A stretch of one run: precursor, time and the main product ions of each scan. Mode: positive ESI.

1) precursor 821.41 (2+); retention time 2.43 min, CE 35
strong (>30%): 1246.52 1226.54 1169.44 813.06 812.39 804.63 739.07 733.59 682.39 668.56
medium (5-30%): 1247.56 1133.53 683.13 677.07

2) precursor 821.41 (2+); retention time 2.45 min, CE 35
strong (>30%): 1246.61 1227.60 1226.54 1169.51 1133.49 812.74 804.44 739.02 725.23 690.95 682.34 676.98 668.50
medium (5-30%): 803.79

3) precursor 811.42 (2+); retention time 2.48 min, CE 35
strong (>30%): 736.71 680.15
medium (5-30%): 1222.61 1221.68 1165.58 1164.54 1065.50 793.61 788.24 737.54 727.99 722.71 681.06 666.12

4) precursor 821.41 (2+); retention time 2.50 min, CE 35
strong (>30%): 1226.50 1169.54 1133.59 812.73 804.49 739.04 682.65 668.54
medium (5-30%): 1246.60 1227.65 799.08 725.10 702.08 690.84

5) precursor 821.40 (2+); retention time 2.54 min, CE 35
strong (>30%): 1246.55 1226.50 1169.51 1133.57 812.73 804.21 739.01 733.61 682.48 668.54 478.23
medium (5-30%): 1247.67 804.91 799.15

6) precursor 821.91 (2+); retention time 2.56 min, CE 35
strong (>30%): 1246.62 1227.53 1226.59 1169.55 813.61 812.72 805.18 804.24 799.19 738.83 733.66 682.50 668.55
medium (5-30%): 725.27

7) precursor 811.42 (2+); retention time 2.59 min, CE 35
strong (>30%): 737.05 680.53
medium (5-30%): 1222.65 1165.55 1164.45 1066.44 802.14 793.56 788.95 788.31 736.39 722.85 679.89 666.22

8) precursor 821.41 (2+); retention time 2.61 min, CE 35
strong (>30%): 1246.58 1226.52 813.07 812.43 804.21 739.03 691.00 682.51 668.31
medium (5-30%): 1227.56 1169.56 1133.49 799.15 733.62

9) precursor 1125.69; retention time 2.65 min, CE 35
strong (>30%): 1067.62 1066.66
medium (5-30%): 1107.67 1106.67 1065.76 996.65 995.57
weak (<5%): 1097.67 1096.66 1039.75 1038.80 864.57

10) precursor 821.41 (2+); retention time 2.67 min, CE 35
strong (>30%): 1246.62 1226.49 1169.52 1133.54 813.11 812.40 804.26 739.05 733.60 725.06 682.47 677.10 668.62
medium (5-30%): 478.17

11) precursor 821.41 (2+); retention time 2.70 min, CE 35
strong (>30%): 1226.60 1169.50 1133.58 812.78 804.15 739.01 683.09 682.40 668.45
medium (5-30%): 1246.65 804.86 799.14 725.06 691.11

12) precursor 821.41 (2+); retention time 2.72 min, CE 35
strong (>30%): 1246.61 1226.58 1169.52 1133.53 813.02 812.39 804.21 738.97 733.59 682.95 682.28 677.06 668.49
medium (5-30%): 1227.66

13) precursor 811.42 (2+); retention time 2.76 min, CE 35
strong (>30%): 736.72 680.20
medium (5-30%): 1222.69 1165.55 1164.55 1066.48 801.77 793.64 788.29 737.54 722.90 681.00 666.51 665.91

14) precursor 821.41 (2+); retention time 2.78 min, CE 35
strong (>30%): 1246.64 1226.51 1169.47 1133.52 1070.43 813.21 812.50 804.17 739.12 733.72 725.22 682.39 668.35 478.37

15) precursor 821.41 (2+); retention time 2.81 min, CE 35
strong (>30%): 1246.61 1226.54 1169.48 1133.49 812.67 804.09 799.18 738.95 725.17 691.10 682.44 668.23
medium (5-30%): 804.84 478.30

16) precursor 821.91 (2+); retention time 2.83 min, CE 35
strong (>30%): 1226.50 812.88 804.28 682.87 682.22
medium (5-30%): 1246.65 1227.54 1169.50 1133.52 799.06 739.00 725.13 668.99 668.35

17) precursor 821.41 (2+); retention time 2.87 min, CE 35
strong (>30%): 1246.55 1226.53 1133.54 813.46 812.70 804.21 799.09 739.10 682.46 668.51
medium (5-30%): 1227.54 1169.46 733.66 478.29

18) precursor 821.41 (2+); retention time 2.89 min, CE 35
strong (>30%): 1226.50 1169.44 1133.54 812.68 804.46 682.31 668.52
medium (5-30%): 1246.59 1170.51 738.86 733.62 693.57 682.99 478.28

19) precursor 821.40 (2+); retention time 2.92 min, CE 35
strong (>30%): 1246.64 1226.61 1169.52 1133.51 813.60 812.79 804.23 739.04 701.99 682.88 682.28 677.15 668.57
medium (5-30%): 691.13

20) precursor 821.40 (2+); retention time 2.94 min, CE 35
strong (>30%): 1246.66 1226.50 1169.49 812.72 804.16 739.00 733.68 682.64 668.20
medium (5-30%): 1227.61 1133.53 799.11 725.05 677.04

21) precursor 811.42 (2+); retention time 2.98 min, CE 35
strong (>30%): 737.17 680.24
medium (5-30%): 1222.61 1165.57 1164.53 1066.51 1065.47 793.75 789.03 788.25 736.37 722.94 680.87 666.22

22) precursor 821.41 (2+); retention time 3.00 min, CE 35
strong (>30%): 1226.53 812.71 805.03 739.09 682.55 668.58
medium (5-30%): 1246.64 1169.55 1133.45 813.57 804.17 799.11 733.72 478.23

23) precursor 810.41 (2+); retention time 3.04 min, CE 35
strong (>30%): 736.53 680.01
medium (5-30%): 1221.55 1165.59 1164.52 1065.51 793.53 788.01 722.62 665.83
weak (<5%): 1222.65 994.51 728.04 666.49

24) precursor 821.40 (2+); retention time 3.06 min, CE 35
strong (>30%): 1246.56 1226.49 1169.47 1133.49 812.70 804.75 803.95 799.22 682.51 668.55
medium (5-30%): 1247.59 1227.48 738.78 725.12

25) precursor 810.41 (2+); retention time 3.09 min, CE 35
strong (>30%): 736.53 679.98
medium (5-30%): 1221.59 1165.52 1164.53 1065.50 793.10 788.50 787.88 727.65 722.56 666.02
weak (<5%): 1222.64 994.44

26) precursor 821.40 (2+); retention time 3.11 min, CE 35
strong (>30%): 1246.57 1226.60 1169.57 812.70 804.15 799.10 691.04 682.49 668.48
medium (5-30%): 1247.69 1133.52 738.76 733.71 677.17

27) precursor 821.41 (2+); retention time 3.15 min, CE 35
strong (>30%): 1246.55 1226.58 1169.48 813.64 812.72 804.29 733.76 683.09 682.34 677.12 668.31
medium (5-30%): 1247.65 1227.58 1133.53

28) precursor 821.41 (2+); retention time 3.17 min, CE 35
strong (>30%): 1246.59 1227.55 1226.50 1169.42 1133.48 813.41 812.67 804.67 799.02 739.05 733.77 682.91 682.25 668.34

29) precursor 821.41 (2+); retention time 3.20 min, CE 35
strong (>30%): 1246.61 1226.52 1169.47 1133.53 812.78 804.22 799.19 738.75 682.48 668.49
medium (5-30%): 733.36 690.78 677.08 648.42

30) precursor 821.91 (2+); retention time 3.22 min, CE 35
strong (>30%): 1246.61 1226.57 1169.42 1133.44 813.47 812.70 805.10 804.30 738.84 682.53 677.08 668.37
medium (5-30%): 739.57 733.63

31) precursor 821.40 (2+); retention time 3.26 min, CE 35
strong (>30%): 1226.55 1169.47 812.87 804.26 799.13 738.91 682.48 668.57
medium (5-30%): 1246.61 1227.63 1170.46 1133.59 725.06 676.97

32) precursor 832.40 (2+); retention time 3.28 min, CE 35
strong (>30%): 1059.43 823.85 815.36 811.70 713.02 605.34
medium (5-30%): 1246.61 1060.51 1042.48 945.37 824.49 816.00 702.34 606.39

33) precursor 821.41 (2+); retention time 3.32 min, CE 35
strong (>30%): 1246.54 1226.59 1169.49 1133.53 812.65 804.19 799.13 738.84 733.70 690.93 682.97 682.29 668.52
medium (5-30%): 1227.65

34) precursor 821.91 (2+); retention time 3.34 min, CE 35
strong (>30%): 1226.53 812.70 804.24 683.05 682.29
medium (5-30%): 1246.61 1169.44 813.52 805.13 799.17 739.54 733.70 690.78 668.26

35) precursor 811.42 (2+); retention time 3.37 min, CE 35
strong (>30%): 736.73 680.21
medium (5-30%): 1222.56 1221.59 1165.58 1164.53 1066.57 801.96 794.11 788.55 737.51 722.91 680.95 666.25

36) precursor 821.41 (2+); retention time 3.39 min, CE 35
strong (>30%): 1246.62 1226.48 1169.50 1133.52 812.70 804.15 739.09 733.58 682.33 668.53
medium (5-30%): 1227.55 799.16 682.93 648.29

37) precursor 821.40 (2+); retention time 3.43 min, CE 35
strong (>30%): 1246.64 1226.48 1169.55 1133.48 812.74 804.19 799.21 739.01 725.06 682.55 677.03 668.53 478.36
medium (5-30%): 804.94

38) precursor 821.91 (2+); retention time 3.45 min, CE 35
strong (>30%): 1246.64 1226.60 812.79 804.17 682.59 668.49
medium (5-30%): 1170.53 1169.46 1133.58 805.05 799.14 733.70 724.89 702.25

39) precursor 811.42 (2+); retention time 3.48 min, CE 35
strong (>30%): 737.55 736.80 680.64
medium (5-30%): 1222.58 1166.58 1165.56 1164.60 1066.51 1065.57 793.66 788.33 723.00 679.97 666.59

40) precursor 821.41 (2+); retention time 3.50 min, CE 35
strong (>30%): 1246.56 1226.51 812.75 804.58 682.57 668.63
medium (5-30%): 1227.47 1169.49 1133.54 803.77 799.15 738.82 677.12 478.29

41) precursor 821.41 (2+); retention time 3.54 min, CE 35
strong (>30%): 1246.57 1226.48 1169.51 813.64 812.69 804.93 804.18 799.20 738.98 733.61 682.47 668.52
medium (5-30%): 1133.52 691.05

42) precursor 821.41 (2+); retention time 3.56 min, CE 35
strong (>30%): 1246.49 1226.53 1169.53 1133.54 813.11 812.41 804.19 739.18 682.48 668.53
medium (5-30%): 1170.56 724.74 702.05 478.30

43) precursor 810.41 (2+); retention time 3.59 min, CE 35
strong (>30%): 736.54 680.03
medium (5-30%): 1221.51 1165.51 1164.51 1065.46 793.61 788.07 722.57 666.04
weak (<5%): 1222.67 994.46 792.86 728.09

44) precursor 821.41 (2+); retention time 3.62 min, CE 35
strong (>30%): 1246.63 1227.60 1226.46 1133.58 812.97 812.31 804.26 799.07 747.48 738.99 682.93 682.29 677.08 668.49

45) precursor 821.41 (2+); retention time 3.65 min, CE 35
strong (>30%): 1246.62 1226.51 1169.48 1133.53 813.59 812.74 804.58 799.19 739.12 725.09 682.91 682.25 668.31
medium (5-30%): 702.16

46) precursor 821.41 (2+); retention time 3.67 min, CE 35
strong (>30%): 1246.55 1226.55 1169.53 1133.61 812.78 804.16 799.15 739.10 682.60 677.06 668.46
medium (5-30%): 733.67 691.09 478.26

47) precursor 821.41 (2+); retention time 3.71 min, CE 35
strong (>30%): 1246.61 1226.56 812.72 804.25 739.03 682.46 668.63
medium (5-30%): 1227.61 1169.47 1133.49 798.92 691.07 648.46 478.31

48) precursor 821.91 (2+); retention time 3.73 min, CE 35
strong (>30%): 1246.63 1226.52 1169.46 1133.51 813.49 812.70 805.06 804.24 799.15 739.09 725.04 682.50 668.53
medium (5-30%): 676.84

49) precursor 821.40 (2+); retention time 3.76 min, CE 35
strong (>30%): 1227.56 1133.53 813.61 812.70 804.17 683.04 682.31 668.55
medium (5-30%): 1246.57 1226.47 1170.46 1169.45 804.86 739.06

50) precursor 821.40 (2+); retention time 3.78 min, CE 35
strong (>30%): 1246.56 1226.47 1169.55 1133.53 813.02 812.36 804.20 799.15 739.00 733.76 682.59 668.47
medium (5-30%): 1247.63 1134.52

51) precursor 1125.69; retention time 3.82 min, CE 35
strong (>30%): 1067.63 1066.66
medium (5-30%): 1107.66 1106.60 996.70
weak (<5%): 1097.79 1096.62 1065.74 1039.65 1038.77 995.61 864.62

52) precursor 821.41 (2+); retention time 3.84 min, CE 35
strong (>30%): 1246.55 1226.51 1169.51 812.79 805.13 804.18 739.00 682.54 668.24
medium (5-30%): 1227.55 1133.49 733.55 691.10 478.25

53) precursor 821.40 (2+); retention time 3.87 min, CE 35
strong (>30%): 1246.66 1226.53 1169.48 1133.55 813.43 812.75 805.08 804.27 739.05 733.56 682.50 668.61
medium (5-30%): 799.22 725.04

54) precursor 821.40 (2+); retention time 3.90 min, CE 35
strong (>30%): 1246.56 1226.49 1169.46 1133.54 812.70 804.55 803.85 799.16 738.79 733.44 725.15 682.48 668.60
medium (5-30%): 1227.53

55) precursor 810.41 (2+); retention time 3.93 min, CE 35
strong (>30%): 736.52 680.00
medium (5-30%): 1221.51 1165.57 1164.52 1065.52 793.66 788.07 722.56 666.03
weak (<5%): 1222.64 994.45 792.85 727.62

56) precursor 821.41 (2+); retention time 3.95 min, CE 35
strong (>30%): 1246.58 1226.58 1169.53 1133.59 813.45 812.70 804.52 738.91 682.52 478.33
medium (5-30%): 1227.55 799.14 668.90 668.22

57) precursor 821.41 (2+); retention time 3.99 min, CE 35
strong (>30%): 1246.57 1226.61 1169.49 1133.52 812.69 804.21 739.03 733.65 682.49 668.56
medium (5-30%): 1227.67 725.11 677.09 478.31

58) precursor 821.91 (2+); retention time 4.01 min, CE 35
strong (>30%): 1246.63 1226.54 1169.53 1133.52 813.52 812.76 804.26 738.76 733.65 691.15 682.31 677.08 668.40 478.32

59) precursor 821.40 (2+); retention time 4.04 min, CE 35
strong (>30%): 1246.58 1226.52 1169.41 1133.49 812.80 804.95 804.14 738.94 683.04 682.25 668.53
medium (5-30%): 739.69 725.21 677.26

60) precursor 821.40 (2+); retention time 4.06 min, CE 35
strong (>30%): 1246.63 1227.67 1226.47 1169.59 1133.50 812.65 804.35 738.93 733.62 724.84 682.42 668.55
medium (5-30%): 799.32 676.83

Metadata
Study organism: Eucalyptus camaldulensis
Acquired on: LTQ-FT (Thermo Fisher Scientific)
Run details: isolate: KDRI2022_SE32_EC0001; organism: Eucalyptus camaldulensis; tissue: leaf
Study: Eucalyptus camaldulensis leaf metabolite analysis
